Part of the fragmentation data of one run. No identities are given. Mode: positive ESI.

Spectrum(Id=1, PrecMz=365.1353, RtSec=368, mz_array=[145.106,152.897,188.100,229.057,299.167,325.163,327.198,335.224,348.304,353.655,363.180,363.208,363.250,365.135], intensity_array=[59,51,56,59,60,61,47,55,70,54,50,48,88,1000])

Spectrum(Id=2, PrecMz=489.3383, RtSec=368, mz_array=[208.144,288.957,298.013,365.146,386.181,405.158,420.182,466.270,471.809,473.501,475.152,487.298,487.368,489.341], intensity_array=[94,68,66,77,79,75,75,98,89,89,68,150,70,1000])

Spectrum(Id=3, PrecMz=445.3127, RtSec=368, mz_array=[135.110,200.897,221.112,321.213,328.214,330.186,359.001,383.206,409.255,412.220,415.236,430.307,443.312,445.312], intensity_array=[89,119,117,91,119,112,121,82,86,93,82,105,86,1000])

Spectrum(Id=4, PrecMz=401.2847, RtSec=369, mz_array=[163.892,183.076,260.138,291.192,296.290,337.276,374.313,398.242,399.124,399.184,399.231,399.301,399.748,401.287], intensity_array=[312,239,284,233,222,216,227,216,216,903,239,290,273,1000])

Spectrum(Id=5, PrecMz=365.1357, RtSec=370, mz_array=[147.118,153.028,183.130,238.122,278.119,282.284,299.151,301.186,317.203,322.181,323.239,349.285,363.247,365.136], intensity_array=[249,164,240,218,222,187,222,187,182,187,160,191,436,1000])

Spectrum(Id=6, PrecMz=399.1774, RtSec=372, mz_array=[109.102,144.938,166.855,220.163,252.155,263.038,283.262,335.253,349.170,354.182,396.056,396.226,397.279,399.180], intensity_array=[15,15,17,15,15,15,72,16,16,18,18,15,21,1000])

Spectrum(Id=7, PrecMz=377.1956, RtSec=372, mz_array=[119.088,164.815,195.952,207.756,233.245,297.175,297.241,297.315,298.245,300.243,369.974,370.242,375.264,377.191], intensity_array=[46,38,47,34,52,53,1000,54,118,35,39,33,100,50])

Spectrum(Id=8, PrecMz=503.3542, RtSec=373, mz_array=[153.091,249.913,274.938,279.179,302.191,322.870,336.859,388.052,399.243,435.155,439.262,500.804,501.288,503.356], intensity_array=[96,107,91,107,126,110,89,93,98,128,93,93,107,1000])

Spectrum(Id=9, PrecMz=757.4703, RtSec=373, mz_array=[217.155,255.239,399.179,400.173,452.212,577.332,638.825,678.406,741.839,753.414,753.452,753.955,754.433,757.466], intensity_array=[171,164,286,276,201,181,188,181,164,178,174,197,263,1000])

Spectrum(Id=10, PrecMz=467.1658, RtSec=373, mz_array=[160.107,187.138,195.111,227.199,332.163,354.246,388.189,399.185,400.911,403.305,442.216,464.274,465.173,465.329], intensity_array=[182,163,167,167,151,159,226,1000,167,159,210,179,155,298])

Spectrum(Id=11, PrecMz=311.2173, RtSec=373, mz_array=[105.076,121.103,163.993,175.041,177.160,182.102,199.090,236.848,266.776,295.219,301.803,309.170,309.240,311.220], intensity_array=[91,69,65,77,70,96,69,96,78,67,73,73,201,1000])

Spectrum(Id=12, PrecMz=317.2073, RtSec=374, mz_array=[123.038,179.141,198.908,199.793,220.130,234.218,241.119,276.766,277.167,279.218,283.200,301.219,315.189,317.207], intensity_array=[65,42,58,54,53,62,57,78,45,42,43,69,108,1000])

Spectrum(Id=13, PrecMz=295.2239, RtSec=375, mz_array=[116.960,118.080,119.088,121.105,125.138,129.091,151.108,189.131,248.164,259.198,264.282,277.222,293.203,295.225], intensity_array=[103,108,96,160,118,103,133,130,101,108,108,130,332,1000])

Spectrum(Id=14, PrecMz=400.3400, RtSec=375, mz_array=[142.940,152.105,197.104,289.119,319.281,339.036,349.653,357.144,357.200,365.280,372.897,381.019,383.311,400.341], intensity_array=[98,121,109,91,175,112,93,118,116,130,109,112,102,1000])

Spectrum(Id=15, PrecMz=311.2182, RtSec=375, mz_array=[152.159,171.111,177.168,182.917,212.015,266.997,269.155,299.788,308.898,309.123,309.237,311.216], intensity_array=[101,111,187,273,273,157,202,162,71,379,177,1000])

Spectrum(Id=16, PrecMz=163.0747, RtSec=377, mz_array=[105.032,163.074], intensity_array=[1000,860])

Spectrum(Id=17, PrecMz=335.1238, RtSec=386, mz_array=[128.024,215.034,245.796,250.001,268.098,283.288,293.215,295.167,296.166,303.320,313.163,323.321,333.234,335.127], intensity_array=[83,83,104,97,101,93,116,472,141,93,87,106,85,1000])

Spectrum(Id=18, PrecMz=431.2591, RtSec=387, mz_array=[185.112,233.142,267.274,309.179,337.264,377.755,426.163,428.224,428.727,429.246,429.317,429.387,429.747,431.263], intensity_array=[197,176,180,215,176,240,176,185,296,403,1000,189,258,738])

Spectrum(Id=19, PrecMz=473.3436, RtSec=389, mz_array=[215.183,217.199,226.950,319.155,329.242,339.201,342.202,399.271,439.145,470.754,470.957,471.268,471.331,473.344], intensity_array=[74,68,87,86,76,71,73,79,74,73,89,89,81,1000])

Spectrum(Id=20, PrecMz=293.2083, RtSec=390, mz_array=[95.086,165.089,166.054,192.852,193.156,197.152,233.224,253.123,260.073,275.203,277.220,277.257,291.198,293.207], intensity_array=[274,196,289,186,211,225,225,196,201,206,230,211,373,1000])

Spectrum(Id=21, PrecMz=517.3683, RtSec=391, mz_array=[235.124,239.019,277.177,311.707,327.248,371.227,416.904,471.286,493.968,514.250,514.959,515.295,515.355,517.369], intensity_array=[197,197,201,188,201,201,205,240,210,214,712,638,280,1000])

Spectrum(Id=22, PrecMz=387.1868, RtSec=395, mz_array=[121.101,125.931,142.935,229.069,259.162,285.237,289.146,336.725,385.176,385.233,385.295,385.344,385.402,387.189], intensity_array=[376,555,426,337,396,416,426,346,346,1000,406,386,337,951])

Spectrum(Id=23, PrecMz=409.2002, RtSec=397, mz_array=[129.064,199.973,285.163,336.183,341.208,358.258,358.724,359.230,369.159,375.229,375.723,393.296,406.244,409.199], intensity_array=[385,323,369,508,300,423,477,377,331,315,323,308,415,1000])

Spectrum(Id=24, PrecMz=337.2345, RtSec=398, mz_array=[193.084,204.957,225.050,240.153,279.249,295.215,299.275,311.240,316.132,319.222,319.290,335.151,335.257,337.233], intensity_array=[72,83,77,81,65,70,72,50,67,63,58,77,74,1000])

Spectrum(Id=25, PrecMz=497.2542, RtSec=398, mz_array=[124.051,215.124,226.950,281.188,294.235,294.713,313.216,413.287,446.280,447.926,494.295,494.962,495.300,497.251], intensity_array=[110,113,279,128,125,120,125,118,271,130,120,133,125,1000])

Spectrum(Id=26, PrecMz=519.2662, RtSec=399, mz_array=[121.096,243.135,271.153,295.120,297.182,304.153,315.194,451.197,476.837,516.354,516.410,516.582,517.300,517.368], intensity_array=[166,148,145,138,141,155,155,138,162,145,152,210,224,1000])

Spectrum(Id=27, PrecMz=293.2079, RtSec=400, mz_array=[75.953,123.115,127.100,151.106,180.099,193.118,233.227,239.164,252.978,262.135,277.213,291.130,291.191,293.209], intensity_array=[219,239,219,174,189,189,174,194,179,189,204,239,194,1000])

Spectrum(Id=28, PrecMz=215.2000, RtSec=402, mz_array=[86.098,90.097,97.070,101.057,109.100,117.093,123.113,139.010,140.117,177.165,179.901,197.163,213.187,215.201], intensity_array=[178,144,151,121,154,134,154,128,164,154,131,124,215,1000])

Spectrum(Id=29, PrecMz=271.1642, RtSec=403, mz_array=[99.054,100.043,109.977,123.118,130.088,144.905,190.867,192.187,210.199,213.080,228.202,241.008,251.232,271.164], intensity_array=[60,55,52,57,52,50,47,52,54,49,48,52,48,1000])

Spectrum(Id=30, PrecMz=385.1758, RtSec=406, mz_array=[184.144,190.051,271.163,272.157,316.199,325.152,325.238,341.227,348.408,354.392,370.111,383.186,383.338,385.179], intensity_array=[95,95,84,69,67,67,65,108,86,61,74,129,86,1000])

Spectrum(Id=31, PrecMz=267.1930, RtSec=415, mz_array=[95.132,117.070,155.174,182.858,223.135,223.986,225.140,227.100,229.217,245.069,245.952,247.168,265.130,267.193], intensity_array=[228,378,250,156,189,72,283,211,278,239,228,200,167,1000])

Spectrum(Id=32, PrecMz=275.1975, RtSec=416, mz_array=[134.978,161.058,180.177,201.917,212.209,217.152,275.195], intensity_array=[203,118,193,160,321,193,1000])

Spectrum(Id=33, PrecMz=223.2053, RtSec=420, mz_array=[95.087,121.099,123.115,135.084,149.141,149.172,151.145,163.141,165.160,167.141,178.173,206.203,207.197,223.209], intensity_array=[307,472,256,193,312,369,295,199,284,352,188,420,193,1000])

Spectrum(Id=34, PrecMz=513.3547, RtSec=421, mz_array=[114.051,263.135,275.159,277.139,285.183,381.676,386.313,397.269,455.311,457.314,479.722,511.314,511.820,513.352], intensity_array=[69,76,77,70,146,82,80,133,145,85,70,163,139,1000])

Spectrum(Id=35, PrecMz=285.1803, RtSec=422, mz_array=[107.091,107.875,141.071,153.124,159.049,171.101,171.143,190.161,196.847,211.946,239.198,267.095,269.243,285.181], intensity_array=[106,66,64,97,73,100,66,80,68,77,89,66,73,1000])

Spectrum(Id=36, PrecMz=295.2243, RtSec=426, mz_array=[120.137,134.996,171.857,191.178,226.943,227.058,239.238,251.206,253.215,257.190,259.246,260.819,293.195,295.224], intensity_array=[285,180,262,262,221,320,198,523,134,198,244,227,285,1000])

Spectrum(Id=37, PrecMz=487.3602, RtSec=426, mz_array=[173.916,207.063,214.153,239.124,263.199,277.184,282.243,295.202,329.203,421.660,441.196,466.283,470.409,487.358], intensity_array=[121,121,115,104,124,107,257,104,127,135,109,213,109,1000])

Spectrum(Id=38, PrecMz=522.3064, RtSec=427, mz_array=[75.089,145.119,243.119,317.216,327.205,442.066,454.191,465.222,486.798,499.962,503.306,519.980,520.653,522.306], intensity_array=[61,92,65,60,59,64,57,72,63,66,67,66,69,1000])

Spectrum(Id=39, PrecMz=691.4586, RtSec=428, mz_array=[207.017,235.805,301.839,348.282,364.326,403.230,463.258,487.192,577.359,602.338,603.359,670.405,688.427,691.461], intensity_array=[193,160,177,157,167,180,197,160,173,173,157,167,267,1000])

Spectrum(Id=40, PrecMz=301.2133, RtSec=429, mz_array=[98.098,163.149,189.139,219.089,236.246,263.125,263.244,267.166,267.899,272.295,282.116,299.154,299.207,301.214], intensity_array=[159,91,125,85,145,82,128,114,91,111,114,111,142,1000])

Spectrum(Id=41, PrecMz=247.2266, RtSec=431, mz_array=[103.076,123.069,133.104,139.116,145.118,174.069,193.115,229.000,229.215,230.220,231.228,245.103,245.158,247.229], intensity_array=[313,108,103,142,125,125,117,97,1000,242,134,134,134,439])

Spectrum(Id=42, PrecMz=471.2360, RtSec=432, mz_array=[175.967,191.178,193.035,195.122,245.138,289.969,295.161,340.283,347.251,391.272,391.339,403.268,469.302,471.234], intensity_array=[64,59,59,106,84,60,57,68,68,60,78,98,139,1000])

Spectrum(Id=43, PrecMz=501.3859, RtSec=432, mz_array=[137.923,174.121,181.118,203.124,252.130,272.817,273.180,273.225,274.185,282.267,291.191,467.806,498.285,499.376], intensity_array=[85,92,97,97,95,80,1000,77,181,79,77,84,77,294])

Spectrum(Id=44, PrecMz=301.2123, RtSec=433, mz_array=[128.906,152.890,153.151,219.216,261.179,284.263,295.110,295.195,299.216], intensity_array=[894,702,851,1000,575,681,447,745,404])

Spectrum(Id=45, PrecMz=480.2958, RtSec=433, mz_array=[123.040,136.178,191.181,321.088,365.261,366.264,373.178,413.368,462.243,463.361,466.412,472.877,478.273,480.295], intensity_array=[74,100,107,74,81,119,114,79,79,86,112,105,314,1000])

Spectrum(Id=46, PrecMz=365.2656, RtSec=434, mz_array=[109.102,142.940,167.007,195.852,217.193,233.069,275.203,303.234,304.142,307.218,350.305,362.240,363.247,365.267], intensity_array=[129,135,162,109,149,185,175,129,122,122,145,172,109,1000])

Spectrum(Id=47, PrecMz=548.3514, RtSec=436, mz_array=[177.099,276.148,277.124,309.224,313.223,411.246,484.193,512.789,516.324,545.340,545.402,546.339,546.373,548.351], intensity_array=[194,190,180,166,180,211,176,190,172,236,285,169,166,1000])

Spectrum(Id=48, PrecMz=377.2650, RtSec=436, mz_array=[97.089,233.057,245.225,254.153,263.119,309.200,311.201,317.181,319.222,329.195,334.201,357.276,375.280,377.268], intensity_array=[100,109,100,137,120,129,100,109,103,94,131,111,123,1000])

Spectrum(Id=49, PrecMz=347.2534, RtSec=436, mz_array=[101.899,153.104,178.995,269.814,281.341,289.214,305.178,306.082,325.199,326.270,327.295,345.246], intensity_array=[581,676,446,392,230,405,270,473,446,392,379,1000])

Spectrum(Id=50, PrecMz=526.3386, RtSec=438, mz_array=[207.203,297.185,319.176,333.176,377.218,386.259,415.106,458.988,471.273,489.837,496.812,510.313,515.849,526.339], intensity_array=[128,122,110,145,112,99,120,99,107,128,125,110,115,1000])

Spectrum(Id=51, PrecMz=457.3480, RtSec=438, mz_array=[144.080,147.120,156.101,223.191,233.227,255.224,329.307,357.204,366.236,454.267,455.171,455.278,455.320,457.343], intensity_array=[411,322,307,452,298,282,347,443,347,387,298,339,339,1000])

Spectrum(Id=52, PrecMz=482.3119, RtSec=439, mz_array=[124.937,240.076,244.089,254.150,263.141,285.274,394.295,405.290,465.325,471.324,474.410,480.363,480.804,482.311], intensity_array=[82,78,86,70,82,76,61,61,61,79,62,81,82,1000])

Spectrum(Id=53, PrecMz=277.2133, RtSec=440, mz_array=[80.909,137.132,249.146,255.125,263.235,275.090,275.143,277.213], intensity_array=[80,99,67,89,102,41,86,1000])

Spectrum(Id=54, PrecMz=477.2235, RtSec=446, mz_array=[175.134,183.100,193.087,207.111,215.130,239.241,301.213,349.274,419.195,433.214,461.465,473.219,475.317,477.220], intensity_array=[136,158,148,186,132,136,136,142,126,139,136,136,173,1000])

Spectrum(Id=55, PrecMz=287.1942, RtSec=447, mz_array=[75.026,125.091,137.989,151.147,163.024,187.162,235.219,235.995,243.233,244.241,245.231,251.104,285.321,287.196], intensity_array=[172,137,113,128,131,151,113,148,270,119,113,137,116,1000])

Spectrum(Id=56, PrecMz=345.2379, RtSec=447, mz_array=[237.219,241.206,241.234,251.243,273.192,283.251,287.192,288.203,299.190,309.284,329.267,337.180,343.186,345.240], intensity_array=[99,120,147,147,132,123,126,96,186,90,72,108,129,1000])

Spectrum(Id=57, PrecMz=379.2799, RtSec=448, mz_array=[121.101,151.108,189.153,205.200,220.003,223.251,270.177,286.135,287.207,347.268,376.325,377.214,377.303,379.283], intensity_array=[107,90,82,53,84,118,67,61,84,71,76,69,141,1000])

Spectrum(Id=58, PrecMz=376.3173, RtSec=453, mz_array=[195.042,202.775,204.781,241.030,242.921,245.185,296.352,299.671,323.289,328.109,337.115,360.024,374.274,376.319], intensity_array=[78,48,42,39,53,57,41,48,54,74,62,75,47,1000])

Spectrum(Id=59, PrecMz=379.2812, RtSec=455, mz_array=[92.963,124.931,165.975,291.211,301.203,313.207,314.165,314.218,317.234,328.236,337.232,376.319,377.318,379.280], intensity_array=[126,189,189,131,228,529,228,151,209,262,121,184,1000,869])

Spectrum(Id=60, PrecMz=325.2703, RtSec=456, mz_array=[166.167,181.161,196.147,213.830,216.765,247.205,249.143,260.725,265.260,278.229,281.882,283.103,284.310,325.271], intensity_array=[54,49,45,40,49,38,53,37,54,41,37,71,46,1000])

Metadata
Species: Homo sapiens
Mass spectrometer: maXis
Preparation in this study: Skin swabs extracted in 50% ethanol, analysed by LC-MS/MS on a Bruker maXis qTOF.
This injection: time: day 6; material: facial skin swab
Project: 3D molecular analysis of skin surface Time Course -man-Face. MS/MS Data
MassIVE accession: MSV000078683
